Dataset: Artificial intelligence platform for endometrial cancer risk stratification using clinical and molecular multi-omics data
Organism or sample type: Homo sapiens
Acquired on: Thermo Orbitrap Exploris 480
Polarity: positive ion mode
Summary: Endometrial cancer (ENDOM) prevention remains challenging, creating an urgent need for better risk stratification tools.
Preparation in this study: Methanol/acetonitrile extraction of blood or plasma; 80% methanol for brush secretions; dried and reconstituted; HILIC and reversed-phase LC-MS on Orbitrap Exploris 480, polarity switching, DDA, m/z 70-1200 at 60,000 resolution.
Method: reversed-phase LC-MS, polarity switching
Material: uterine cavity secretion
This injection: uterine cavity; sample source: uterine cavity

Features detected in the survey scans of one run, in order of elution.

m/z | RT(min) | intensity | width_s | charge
537.864 | 7.61 | 8.1e5 | 3 | 2
652.411 | 7.61 | 6.7e5 | 7 | -
405.301 | 7.62 | 7.0e6 | 4 | 2
90.091 | 7.62 | 3.9e6 | 4 | -
711.142 | 7.62 | 2.1e6 | 4 | 3
538.115 | 7.62 | 1.1e6 | 4 | -
526.858 | 7.62 | 1.0e6 | 3 | 2
407.779 | 7.62 | 7.4e5 | 3 | 2
305.087 | 7.62 | 6.9e5 | 6 | -
396.788 | 7.63 | 6.4e6 | 4 | 2
98.984 | 7.63 | 4.2e6 | 5 | -
797.523 | 7.63 | 3.4e6 | 4 | 1
696.467 | 7.63 | 2.9e6 | 4 | 3
283.105 | 7.63 | 1.6e6 | 5 | -
527.110 | 7.63 | 1.1e6 | 3 | -
88.064 | 7.63 | 9.9e5 | 4 | -
681.791 | 7.64 | 5.1e6 | 4 | 3
667.116 | 7.65 | 7.1e6 | 4 | 3
753.496 | 7.65 | 5.5e6 | 4 | 1
235.169 | 7.65 | 3.9e6 | 3 | -
83.172 | 7.65 | 1.8e6 | 3 | -
731.514 | 7.65 | 1.6e6 | 3 | -
769.470 | 7.65 | 1.2e6 | 3 | 1
668.767 | 7.65 | 8.2e5 | 3 | 3
83.283 | 7.65 | 7.5e5 | 3 | -
383.288 | 7.65 | 7.2e5 | 3 | -
249.185 | 7.66 | 2.3e6 | 4 | -
991.657 | 7.66 | 6.6e5 | 4 | 2
652.440 | 7.68 | 1.0e7 | 4 | 3
709.470 | 7.68 | 8.2e6 | 3 | 1
725.444 | 7.68 | 1.4e6 | 3 | 1
969.643 | 7.68 | 1.2e6 | 4 | 2
654.425 | 7.68 | 9.9e5 | 3 | -
78.391 | 7.68 | 9.6e5 | 3 | -
422.326 | 7.68 | 8.4e5 | 5 | -
464.282 | 7.68 | 6.6e5 | 5 | 1
491.230 | 7.69 | 9.9e6 | 4 | 1
78.280 | 7.69 | 2.2e6 | 4 | -
687.488 | 7.69 | 2.2e6 | 3 | 1
947.630 | 7.69 | 2.2e6 | 3 | 2
632.090 | 7.69 | 1.7e6 | 3 | -
639.416 | 7.69 | 1.3e6 | 5 | 3
416.316 | 7.69 | 1.0e6 | 6 | -
450.204 | 7.69 | 9.1e5 | 3 | -
745.543 | 7.69 | 6.8e5 | 3 | -
455.159 | 7.70 | 3.9e6 | 3 | 1
925.617 | 7.70 | 3.2e6 | 3 | 2
632.422 | 7.70 | 8.4e5 | 4 | 3
610.426 | 7.70 | 7.5e5 | 5 | -
665.444 | 7.71 | 1.0e7 | 3 | 1
72.081 | 7.71 | 5.5e6 | 30 | -
643.462 | 7.71 | 3.2e6 | 3 | 1
288.253 | 7.71 | 3.1e6 | 4 | 1
73.388 | 7.71 | 2.6e6 | 3 | -
602.739 | 7.71 | 1.7e6 | 3 | 3
681.418 | 7.71 | 1.7e6 | 4 | 1
624.739 | 7.71 | 1.5e6 | 4 | 3
617.417 | 7.71 | 1.2e6 | 4 | 3
310.235 | 7.71 | 1.2e6 | 3 | -
73.500 | 7.71 | 1.0e6 | 3 | -
701.515 | 7.71 | 7.9e5 | 3 | -
130.159 | 7.71 | 7.5e5 | 37 | -
280.264 | 7.71 | 7.0e5 | 3 | -
903.604 | 7.72 | 4.2e6 | 4 | 2
610.065 | 7.72 | 1.6e6 | 3 | 3
884.068 | 7.72 | 1.1e6 | 3 | 2
634.426 | 7.72 | 8.5e5 | 6 | 2
928.093 | 7.72 | 7.8e5 | 3 | -
267.157 | 7.72 | 7.5e5 | 3 | -
320.256 | 7.72 | 6.7e5 | 3 | -
881.590 | 7.73 | 6.2e6 | 3 | 2
142.159 | 7.73 | 2.8e6 | 64 | -
588.063 | 7.73 | 2.4e6 | 5 | 3
595.390 | 7.73 | 1.8e6 | 3 | 3
566.400 | 7.73 | 1.2e6 | 3 | 2
621.418 | 7.74 | 1.2e7 | 3 | 1
599.436 | 7.74 | 4.0e6 | 3 | 1
573.389 | 7.74 | 2.6e6 | 5 | 3
637.392 | 7.74 | 2.5e6 | 3 | 1
580.714 | 7.74 | 2.3e6 | 4 | 3
862.056 | 7.74 | 1.8e6 | 4 | 2
612.413 | 7.74 | 1.2e6 | 5 | 2
159.149 | 7.74 | 7.0e5 | 71 | -
859.578 | 7.75 | 9.2e6 | 4 | 2
558.712 | 7.76 | 5.3e6 | 3 | 3
482.381 | 7.76 | 2.7e6 | 4 | 1
566.039 | 7.76 | 2.3e6 | 4 | 3
840.040 | 7.76 | 2.0e6 | 3 | 2
590.401 | 7.76 | 1.7e6 | 5 | 2
114.128 | 7.76 | 1.2e6 | 52 | -
544.889 | 7.76 | 1.2e6 | 5 | -
490.352 | 7.76 | 1.1e6 | 3 | -
93.063 | 7.76 | 7.2e5 | 3 | -
102.091 | 7.78 | 1.2e7 | 16 | -
104.107 | 7.78 | 5.9e6 | 50 | -
544.037 | 7.78 | 5.9e6 | 3 | 3
555.410 | 7.78 | 5.7e6 | 3 | 1
522.374 | 7.78 | 2.6e6 | 4 | 2
568.387 | 7.78 | 2.5e6 | 4 | 2
818.028 | 7.78 | 2.2e6 | 4 | 2
593.365 | 7.78 | 1.8e6 | 4 | -
74.096 | 7.78 | 1.7e6 | 54 | -
620.436 | 7.78 | 1.3e6 | 3 | -
90.673 | 7.78 | 7.2e5 | 3 | -
551.364 | 7.79 | 3.1e6 | 3 | 3
117.102 | 7.79 | 1.1e6 | 47 | -
90.617 | 7.79 | 8.1e5 | 3 | -
500.362 | 7.80 | 3.5e6 | 3 | 2
796.015 | 7.80 | 3.2e6 | 4 | 2
536.689 | 7.80 | 3.2e6 | 5 | 3
491.848 | 7.80 | 7.2e5 | 3 | -
100.076 | 7.80 | 6.7e5 | 19 | -
511.384 | 7.81 | 7.4e6 | 3 | 1
529.362 | 7.81 | 6.0e6 | 4 | 3
774.002 | 7.81 | 3.6e6 | 4 | 2
546.375 | 7.81 | 2.6e6 | 4 | 2
549.339 | 7.81 | 2.1e6 | 3 | -
76.039 | 7.81 | 1.9e6 | 99 | -
429.300 | 7.81 | 1.6e6 | 4 | 1
471.154 | 7.81 | 1.0e6 | 4 | -
131.118 | 7.81 | 7.9e5 | 38 | -
687.433 | 7.81 | 7.5e5 | 6 | -
785.529 | 7.81 | 7.3e5 | 4 | -
982.687 | 7.81 | 6.8e5 | 3 | -
798.995 | 7.81 | 6.4e5 | 3 | -
514.686 | 7.82 | 6.9e6 | 4 | 3
107.967 | 7.82 | 2.0e6 | 60 | -
85.726 | 7.82 | 1.8e6 | 3 | -
763.013 | 7.82 | 1.6e6 | 3 | 2
416.337 | 7.82 | 1.6e6 | 5 | -
85.781 | 7.82 | 1.3e6 | 3 | -
938.661 | 7.82 | 1.2e6 | 3 | -
576.410 | 7.82 | 1.1e6 | 4 | -
643.407 | 7.82 | 1.1e6 | 6 | -
144.138 | 7.82 | 9.5e5 | 39 | -
327.201 | 7.82 | 7.8e5 | 6 | -
696.437 | 7.82 | 7.3e5 | 5 | -
103.131 | 7.83 | 1.0e7 | 18 | -
500.011 | 7.83 | 9.3e6 | 3 | 3
398.326 | 7.83 | 9.1e6 | 5 | 1
751.989 | 7.83 | 5.0e6 | 4 | 2
478.348 | 7.83 | 4.2e6 | 3 | 2
522.014 | 7.83 | 3.6e6 | 3 | 3
524.360 | 7.83 | 2.7e6 | 3 | 2
741.000 | 7.83 | 2.4e6 | 3 | 2
83.335 | 7.83 | 1.8e6 | 4 | -
754.970 | 7.83 | 8.3e5 | 3 | -
776.482 | 7.83 | 7.3e5 | 3 | -
507.338 | 7.84 | 4.5e6 | 3 | 3
135.084 | 7.84 | 3.3e6 | 84 | -
397.201 | 7.84 | 2.4e6 | 4 | -
732.454 | 7.84 | 1.6e6 | 3 | 2
469.835 | 7.84 | 1.2e6 | 3 | -
564.305 | 7.84 | 1.2e6 | 3 | -
157.170 | 7.84 | 1.1e6 | 37 | -
652.411 | 7.84 | 1.0e6 | 6 | -
494.336 | 7.84 | 9.2e5 | 4 | -
468.308 | 7.84 | 8.7e5 | 3 | -
173.078 | 7.84 | 7.1e5 | 9 | -
691.470 | 7.84 | 6.6e5 | 4 | 2
489.339 | 7.85 | 1.2e7 | 4 | 1
467.357 | 7.85 | 9.6e6 | 4 | 1
729.976 | 7.85 | 7.9e6 | 4 | 2
485.336 | 7.85 | 7.7e6 | 5 | 3
76.076 | 7.85 | 4.5e6 | 17 | -
718.986 | 7.85 | 3.8e6 | 4 | 2
542.324 | 7.85 | 3.6e6 | 4 | 1
456.335 | 7.85 | 3.5e6 | 3 | 2
492.663 | 7.85 | 3.3e6 | 5 | 3
332.316 | 7.85 | 3.2e6 | 5 | 1
80.890 | 7.85 | 2.5e6 | 4 | -
894.635 | 7.85 | 2.4e6 | 4 | 1
502.348 | 7.85 | 2.4e6 | 5 | 2
505.313 | 7.85 | 1.5e6 | 3 | -
80.946 | 7.85 | 1.2e6 | 7 | -
688.519 | 7.85 | 8.9e5 | 5 | -
466.352 | 7.85 | 7.1e5 | 3 | -
942.636 | 7.86 | 1.4e6 | 3 | -
647.445 | 7.86 | 1.2e6 | 4 | -
130.123 | 7.86 | 8.8e5 | 6 | -
748.013 | 7.86 | 8.5e5 | 3 | -
564.360 | 7.86 | 7.6e5 | 5 | -
479.660 | 7.86 | 7.0e5 | 3 | -
707.963 | 7.87 | 1.0e7 | 4 | 2
470.660 | 7.87 | 6.3e6 | 4 | 3
696.973 | 7.87 | 6.1e6 | 5 | 2
78.388 | 7.87 | 5.1e6 | 4 | -
78.444 | 7.87 | 4.0e6 | 5 | -
480.335 | 7.87 | 2.7e6 | 5 | 2
477.988 | 7.87 | 2.7e6 | 3 | 3
78.499 | 7.87 | 1.6e6 | 3 | -
710.441 | 7.87 | 1.6e6 | 3 | 2
116.143 | 7.87 | 1.3e6 | 52 | -
715.951 | 7.87 | 1.1e6 | 3 | -
726.500 | 7.87 | 1.1e6 | 3 | -
447.821 | 7.87 | 1.1e6 | 3 | -
205.086 | 7.89 | 1.2e7 | 3 | 1
674.960 | 7.89 | 1.1e7 | 3 | 2
279.159 | 7.89 | 7.7e6 | 3 | 1
850.609 | 7.89 | 4.7e6 | 4 | 1
455.985 | 7.89 | 4.2e6 | 4 | 3
167.034 | 7.89 | 4.0e6 | 3 | -
434.321 | 7.89 | 3.9e6 | 4 | 2
76.053 | 7.89 | 3.0e6 | 3 | -
703.985 | 7.89 | 2.5e6 | 3 | -
209.081 | 7.89 | 2.4e6 | 3 | -
288.199 | 7.89 | 2.0e6 | 8 | -
688.429 | 7.89 | 2.0e6 | 4 | 2
280.264 | 7.89 | 1.8e6 | 3 | -
463.312 | 7.89 | 1.8e6 | 3 | 3
425.808 | 7.89 | 1.6e6 | 3 | -
302.269 | 7.89 | 1.5e6 | 7 | -
268.264 | 7.89 | 1.4e6 | 3 | -
369.205 | 7.89 | 1.2e6 | 3 | -
371.327 | 7.89 | 1.2e6 | 3 | -
417.338 | 7.89 | 8.7e5 | 6 | -
830.566 | 7.89 | 8.6e5 | 10 | -
146.154 | 7.90 | 1.0e7 | 80 | 1
75.942 | 7.90 | 9.2e6 | 4 | -
461.660 | 7.90 | 6.8e6 | 4 | 3
75.998 | 7.90 | 6.8e6 | 3 | -
75.055 | 7.90 | 4.8e6 | 31 | -
100.112 | 7.90 | 4.2e6 | 76 | -
84.081 | 7.90 | 3.5e6 | 28 | -
263.270 | 7.90 | 3.1e6 | 44 | -
518.323 | 7.90 | 2.7e6 | 3 | 1
260.237 | 7.90 | 2.6e6 | 4 | -
117.110 | 7.90 | 2.4e6 | 36 | -
625.431 | 7.90 | 2.2e6 | 4 | 2
458.321 | 7.90 | 2.1e6 | 4 | -
88.076 | 7.90 | 2.0e6 | 86 | -
399.250 | 7.90 | 1.8e6 | 3 | -
320.256 | 7.90 | 1.2e6 | 3 | -
145.133 | 7.90 | 1.1e6 | 45 | -
608.385 | 7.90 | 1.1e6 | 5 | -
117.139 | 7.90 | 1.1e6 | 55 | -
73.076 | 7.90 | 1.0e6 | 44 | -
75.063 | 7.90 | 1.0e6 | 62 | -
73.552 | 7.91 | 9.3e6 | 4 | -
806.583 | 7.91 | 7.9e6 | 3 | 1
249.254 | 7.91 | 4.9e6 | 68 | -
90.091 | 7.91 | 4.6e6 | 22 | -
73.608 | 7.91 | 4.4e6 | 4 | -
235.238 | 7.91 | 4.4e6 | 68 | -
200.201 | 7.91 | 3.4e6 | 3 | -
603.419 | 7.91 | 2.6e6 | 3 | -
681.973 | 7.91 | 2.5e6 | 3 | 2
666.415 | 7.92 | 4.8e6 | 3 | 2
358.368 | 7.92 | 2.5e6 | 3 | -
71.162 | 7.93 | 6.5e6 | 3 | -
644.403 | 7.93 | 5.7e6 | 3 | 2
500.277 | 7.93 | 3.6e6 | 5 | -
581.405 | 7.93 | 3.2e6 | 5 | -
448.342 | 7.93 | 2.7e6 | 5 | -
649.913 | 7.93 | 2.6e6 | 3 | -
93.037 | 7.93 | 2.0e6 | 80 | -
71.325 | 7.93 | 1.8e6 | 3 | -
70.104 | 7.93 | 1.5e6 | 3 | -
762.557 | 7.94 | 1.2e7 | 3 | 1
659.961 | 7.94 | 4.4e6 | 3 | 2
854.583 | 7.94 | 3.6e6 | 3 | -
468.308 | 7.95 | 1.0e7 | 4 | -
622.389 | 7.95 | 6.5e6 | 4 | 2
524.827 | 7.95 | 4.4e6 | 3 | -
76.076 | 7.95 | 4.2e6 | 7 | -
637.947 | 7.95 | 4.2e6 | 3 | -
559.392 | 7.95 | 4.0e6 | 4 | 2
490.290 | 7.95 | 2.9e6 | 3 | -
1004.620 | 7.95 | 2.0e6 | 5 | -
960.593 | 7.96 | 4.6e6 | 5 | -
537.380 | 7.96 | 3.7e6 | 4 | 2
804.550 | 7.96 | 2.5e6 | 21 | -
718.530 | 7.97 | 1.2e7 | 4 | 1
600.376 | 7.97 | 8.1e6 | 4 | 2
357.261 | 7.97 | 7.1e6 | 5 | -
502.814 | 7.97 | 5.1e6 | 3 | -
615.934 | 7.97 | 4.7e6 | 3 | -
352.306 | 7.97 | 3.6e6 | 3 | -
1177.763 | 7.97 | 3.2e6 | 3 | -
578.394 | 7.97 | 3.2e6 | 3 | -
916.568 | 7.98 | 7.9e6 | 5 | 1
1133.738 | 8.00 | 1.1e7 | 3 | 1
578.364 | 8.00 | 7.6e6 | 3 | -
556.381 | 8.00 | 6.9e6 | 4 | -
515.366 | 8.00 | 5.6e6 | 3 | -
766.530 | 8.00 | 5.0e6 | 5 | -
571.908 | 8.01 | 5.2e6 | 3 | -
593.922 | 8.01 | 4.2e6 | 3 | 2
722.504 | 8.01 | 3.7e6 | 3 | -
556.350 | 8.02 | 9.8e6 | 3 | 2
872.541 | 8.02 | 9.6e6 | 7 | 1
458.788 | 8.02 | 8.7e6 | 5 | -
534.368 | 8.02 | 7.4e6 | 3 | -
545.359 | 8.02 | 6.3e6 | 3 | -
120.529 | 8.02 | 4.8e6 | 3 | -
137.850 | 8.02 | 2.8e6 | 3 | -
493.353 | 8.03 | 5.5e6 | 3 | 2
811.489 | 8.03 | 4.0e6 | 6 | -
534.338 | 8.04 | 1.1e7 | 3 | -
115.637 | 8.04 | 9.1e6 | 3 | -
1081.755 | 8.04 | 7.0e6 | 3 | -
428.261 | 8.04 | 7.0e6 | 4 | -
678.478 | 8.04 | 5.7e6 | 3 | -
115.749 | 8.04 | 5.2e6 | 3 | -
539.846 | 8.04 | 4.5e6 | 3 | -
523.347 | 8.05 | 1.0e7 | 3 | -
767.463 | 8.05 | 6.3e6 | 7 | -
723.436 | 8.06 | 1.1e7 | 7 | -
501.333 | 8.06 | 1.1e7 | 3 | 2
512.325 | 8.06 | 1.0e7 | 3 | 2
1017.631 | 8.06 | 8.0e6 | 3 | -
517.833 | 8.06 | 5.3e6 | 3 | -
449.327 | 8.06 | 3.0e6 | 5 | -
110.857 | 8.07 | 9.8e6 | 3 | -
1037.729 | 8.07 | 9.3e6 | 3 | 1
745.417 | 8.07 | 2.9e6 | 3 | -
590.322 | 8.08 | 9.8e6 | 3 | -
979.677 | 8.08 | 5.9e6 | 4 | -
516.306 | 8.08 | 5.4e6 | 7 | -
657.367 | 8.08 | 5.4e6 | 9 | -
313.746 | 8.08 | 4.4e6 | 10 | -
353.217 | 8.08 | 3.1e6 | 6 | -
301.274 | 8.09 | 5.7e6 | 8 | -
106.077 | 8.09 | 5.1e6 | 3 | -
836.593 | 8.09 | 5.1e6 | 3 | -
724.439 | 8.09 | 3.5e6 | 5 | -
758.567 | 8.09 | 3.0e6 | 3 | -
542.426 | 8.11 | 1.2e7 | 3 | -
569.314 | 8.11 | 5.4e6 | 9 | -
490.813 | 8.11 | 5.0e6 | 3 | -
177.112 | 8.12 | 1.1e7 | 9 | -
792.567 | 8.12 | 9.6e6 | 3 | -
101.185 | 8.12 | 8.4e6 | 3 | -
468.297 | 8.12 | 8.1e6 | 3 | -
357.772 | 8.12 | 4.0e6 | 6 | -
273.678 | 8.12 | 3.5e6 | 5 | -
257.248 | 8.13 | 8.3e6 | 6 | -
184.073 | 8.13 | 4.4e6 | 7 | -
809.587 | 8.13 | 4.2e6 | 15 | -
476.306 | 8.14 | 1.1e7 | 7 | -
748.541 | 8.14 | 9.5e6 | 4 | -
613.340 | 8.14 | 6.9e6 | 6 | -
446.285 | 8.14 | 6.5e6 | 3 | -
199.125 | 8.14 | 4.9e6 | 8 | -
335.759 | 8.14 | 3.4e6 | 6 | -
96.732 | 8.14 | 3.3e6 | 3 | -
96.293 | 8.15 | 1.2e7 | 3 | -
498.399 | 8.15 | 7.5e6 | 3 | -
452.277 | 8.15 | 4.1e6 | 3 | -
251.665 | 8.15 | 3.6e6 | 9 | -
309.191 | 8.15 | 3.1e6 | 8 | -
548.274 | 8.16 | 9.8e6 | 3 | -
704.515 | 8.16 | 9.3e6 | 3 | -
221.138 | 8.16 | 8.8e6 | 9 | -
243.152 | 8.16 | 5.8e6 | 6 | -
385.274 | 8.16 | 5.3e6 | 5 | -
566.321 | 8.17 | 1.1e7 | 3 | -
91.729 | 8.17 | 1.0e7 | 3 | -
326.709 | 8.17 | 8.8e6 | 3 | -
481.262 | 8.17 | 2.8e6 | 3 | -
415.254 | 8.18 | 1.0e7 | 6 | -
361.273 | 8.18 | 8.0e6 | 3 | -
525.288 | 8.18 | 6.0e6 | 4 | -
371.227 | 8.18 | 5.3e6 | 5 | -
432.280 | 8.18 | 5.2e6 | 3 | -
205.152 | 8.18 | 4.5e6 | 3 | -
660.489 | 8.19 | 1.2e7 | 3 | -
399.780 | 8.21 | 1.2e7 | 3 | -
391.268 | 8.21 | 8.6e6 | 3 | -
84.395 | 8.21 | 6.9e6 | 3 | -
194.145 | 8.21 | 6.3e6 | 4 | -
296.183 | 8.21 | 6.2e6 | 5 | -
86.949 | 8.21 | 5.4e6 | 3 | -
616.460 | 8.23 | 9.7e6 | 3 | -
79.503 | 8.24 | 8.3e6 | 3 | -
183.138 | 8.24 | 7.5e6 | 3 | -
82.057 | 8.24 | 6.7e6 | 3 | -
81.729 | 8.24 | 5.2e6 | 3 | -
482.323 | 8.24 | 5.1e6 | 3 | -
572.435 | 8.25 | 8.2e6 | 3 | -
172.132 | 8.27 | 8.6e6 | 3 | -
77.165 | 8.27 | 7.7e6 | 3 | -
172.382 | 8.27 | 4.3e6 | 3 | -
528.410 | 8.28 | 5.4e6 | 3 | -
337.273 | 8.29 | 6.2e6 | 7 | -
161.125 | 8.30 | 1.0e7 | 3 | -
71.945 | 8.30 | 4.4e6 | 3 | -
72.273 | 8.32 | 9.3e6 | 3 | -
76.169 | 8.32 | 4.3e6 | 4 | -
150.118 | 8.35 | 9.3e6 | 4 | -
669.486 | 8.35 | 7.7e6 | 3 | -
809.588 | 8.35 | 5.2e6 | 13 | -
71.278 | 8.35 | 4.0e6 | 3 | -
139.112 | 8.38 | 9.7e6 | 3 | -
139.108 | 8.38 | 4.1e6 | 3 | -
518.322 | 8.40 | 1.0e7 | 3 | -
221.138 | 8.41 | 5.9e6 | 6 | -
128.105 | 8.42 | 7.9e6 | 3 | -
622.936 | 8.44 | 1.1e7 | 4 | 2
301.274 | 8.44 | 7.0e6 | 13 | -
